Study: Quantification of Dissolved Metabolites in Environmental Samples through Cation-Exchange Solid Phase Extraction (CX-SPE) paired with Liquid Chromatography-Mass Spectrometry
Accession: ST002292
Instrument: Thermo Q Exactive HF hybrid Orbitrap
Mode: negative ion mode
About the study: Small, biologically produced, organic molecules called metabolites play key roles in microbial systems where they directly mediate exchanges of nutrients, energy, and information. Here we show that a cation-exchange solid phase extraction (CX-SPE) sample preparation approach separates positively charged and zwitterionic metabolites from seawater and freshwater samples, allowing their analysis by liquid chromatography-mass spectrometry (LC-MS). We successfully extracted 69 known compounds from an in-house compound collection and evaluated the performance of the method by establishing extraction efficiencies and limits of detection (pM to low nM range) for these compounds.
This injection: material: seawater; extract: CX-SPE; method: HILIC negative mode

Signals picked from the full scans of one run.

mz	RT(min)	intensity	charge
96.976	14.15	4.7e5	-
200.986	14.31	8.4e6	1
99.988	14.33	1.8e6	-
155.988	14.33	8.8e5	1
95.979	14.41	6.6e5	-
96.976	14.48	4.2e5	-
80.964	14.53	5.1e5	-
65.013	14.66	4.6e5	-
122.035	14.66	3.4e5	-
288.950	14.66	3.1e5	-
98.955	14.74	5.6e5	-
88.987	14.79	5.1e6	1
238.891	14.80	3.0e5	-
138.970	14.83	5.2e6	1
79.956	14.87	6.2e5	-
61.001	14.87	5.5e5	-
96.959	14.88	8.3e7	1
194.927	14.88	9.1e6	-
196.923	14.88	8.4e5	-
97.958	14.88	6.4e5	-
61.996	14.88	4.2e5	-
118.941	14.90	2.9e6	-
174.937	14.91	1.5e6	-
109.040	14.91	1.4e6	-
122.035	14.91	4.6e5	-
66.009	14.91	3.4e5	-
216.909	14.93	1.4e6	-
252.915	14.94	1.2e6	-
270.926	14.96	3.9e5	-
61.987	15.05	1.3e6	-
96.976	15.05	5.2e5	-
61.996	15.05	2.9e5	-
95.979	15.06	6.7e5	-
158.934	15.08	3.5e5	-
61.987	15.18	1.3e6	-
154.947	15.19	4.5e5	-
172.957	15.28	1.2e6	-
91.029	15.31	6.6e5	-
80.964	15.33	4.6e5	-
61.987	15.56	1.2e6	-
91.029	15.85	6.2e5	-
120.056	15.85	3.8e5	-
162.893	15.87	2.8e5	-
122.035	15.87	2.8e5	-
96.976	15.91	3.7e5	-
116.927	16.01	3.7e5	-
61.987	16.08	1.3e6	-
135.944	16.14	7.2e5	1
122.035	16.14	3.2e5	-
96.976	16.16	3.6e5	-
137.940	16.24	3.0e5	-
116.927	16.31	2.2e6	-
194.905	16.32	1.1e6	-
96.976	16.36	3.3e5	-
65.013	16.37	7.6e5	-
66.009	16.37	3.6e5	-
132.056	16.39	9.6e5	-
120.056	16.39	4.7e5	1
122.035	16.39	4.1e5	-
90.009	16.39	3.1e5	-
124.051	16.39	2.8e5	-
131.035	16.52	6.3e5	-
122.035	16.52	4.4e5	-
61.987	16.55	1.4e6	-
96.976	16.57	3.4e5	-
68.013	16.72	4.8e5	-
122.035	16.72	3.7e5	-
96.976	16.98	3.4e5	-
157.015	17.06	5.6e5	1
61.987	17.08	1.3e6	-
136.051	17.24	5.7e5	-
66.009	17.24	3.7e5	-
131.035	17.26	5.4e5	-
120.056	17.26	4.9e5	-
122.035	17.26	4.6e5	-
118.040	17.26	4.1e5	1
116.927	17.37	9.1e5	-
96.976	17.39	3.4e5	-
61.987	17.42	1.2e6	-
96.976	17.60	3.4e5	-
122.035	17.60	3.4e5	-
122.035	17.70	3.9e5	-
100.985	17.76	6.3e5	-
61.987	17.78	1.3e6	-
80.964	17.78	6.5e5	-
136.051	17.80	5.2e5	-
122.035	17.81	4.7e5	-
66.009	17.81	3.4e5	-
96.976	18.22	3.3e5	-
156.012	18.44	8.5e6	-
214.080	18.44	2.9e5	-
134.035	18.47	4.6e5	-
122.035	18.48	5.3e5	-
120.056	18.50	6.0e5	-
61.987	18.53	1.3e6	-
61.001	18.53	4.4e5	-
61.996	18.57	3.2e5	-
61.987	18.63	1.3e6	-
131.035	18.63	7.1e5	-
92.024	18.63	6.9e5	1
122.035	18.63	6.2e5	-
130.040	18.63	5.3e5	-
107.024	18.63	4.4e5	-
121.040	18.63	2.9e5	-
66.009	18.65	4.1e5	-
95.979	18.71	4.9e5	-
96.976	18.71	3.5e5	-
96.976	18.84	3.2e5	-
61.987	18.92	1.2e6	-
228.932	18.96	6.3e5	-
122.035	19.19	5.3e5	-
122.035	19.23	5.3e5	-
61.987	19.48	1.2e6	-
96.976	19.56	3.8e5	-
61.987	19.58	1.1e6	-
188.939	19.58	3.3e5	-
122.035	19.68	6.1e5	-
131.035	19.68	5.3e5	-
98.024	19.68	3.3e5	-
122.035	19.81	5.7e5	-
95.979	19.84	5.3e5	-
61.987	19.87	1.1e6	-
122.967	19.89	4.0e5	-
294.904	20.20	2.9e5	-
96.976	20.23	3.3e5	-
122.035	20.32	6.0e5	-
107.043	20.32	3.6e5	-
92.024	20.33	7.4e5	-
105.045	20.35	5.7e5	-
61.987	20.58	1.1e6	-
122.035	20.58	6.9e5	-
131.035	20.59	6.2e5	-
105.045	20.59	4.7e5	-
61.996	20.59	2.8e5	-
118.040	20.76	5.7e5	-
105.045	20.76	5.3e5	-
61.987	20.94	1.0e6	-
61.996	20.99	2.8e5	-
61.987	21.02	1.2e6	-
80.964	21.05	6.1e5	-
130.040	21.07	4.8e5	1
97.040	21.07	3.1e5	-
106.040	21.08	6.9e6	-
107.035	21.08	2.6e6	1
109.040	21.08	2.6e6	1
91.029	21.08	1.3e6	-
61.987	21.08	1.2e6	-
148.051	21.08	9.1e5	1
136.051	21.08	8.4e5	-
131.035	21.08	7.1e5	-
105.045	21.08	6.1e5	-
82.029	21.08	6.0e5	-
82.040	21.08	5.4e5	-
133.051	21.08	4.4e5	-
159.067	21.08	4.1e5	-
83.024	21.10	2.6e6	1
145.051	21.10	1.1e6	-
92.024	21.10	8.7e5	-
81.045	21.10	6.0e5	-
107.024	21.10	5.7e5	-
150.066	21.10	4.9e5	-
110.035	21.10	4.7e5	-
86.024	21.10	4.7e5	-
123.055	21.10	4.3e5	1
124.051	21.10	4.3e5	-
98.024	21.10	4.2e5	-
125.035	21.10	3.4e5	-
111.055	21.10	3.1e5	-
189.078	21.10	3.0e5	-
138.066	21.10	2.8e5	-
135.944	21.12	5.3e5	-
120.056	21.15	6.4e5	-
118.040	21.16	5.3e5	-
61.987	21.36	1.1e6	-
162.959	21.36	6.5e5	-
121.051	21.38	6.3e5	-
61.996	21.38	3.1e5	-
186.078	21.38	2.8e5	-
134.035	21.44	6.9e5	-
157.051	21.44	4.1e5	1
147.067	21.44	3.0e5	-
130.040	21.49	4.9e5	-
96.976	21.49	3.2e5	-
132.056	21.50	1.3e6	-
122.035	21.50	8.4e5	-
163.062	21.50	6.9e5	-
100.985	21.50	6.6e5	-
120.056	21.50	6.1e5	-
134.035	21.50	5.9e5	-
171.067	21.50	4.5e5	-
175.062	21.50	3.9e5	-
121.040	21.50	3.7e5	-
162.067	21.50	3.1e5	-
149.046	21.50	3.0e5	-
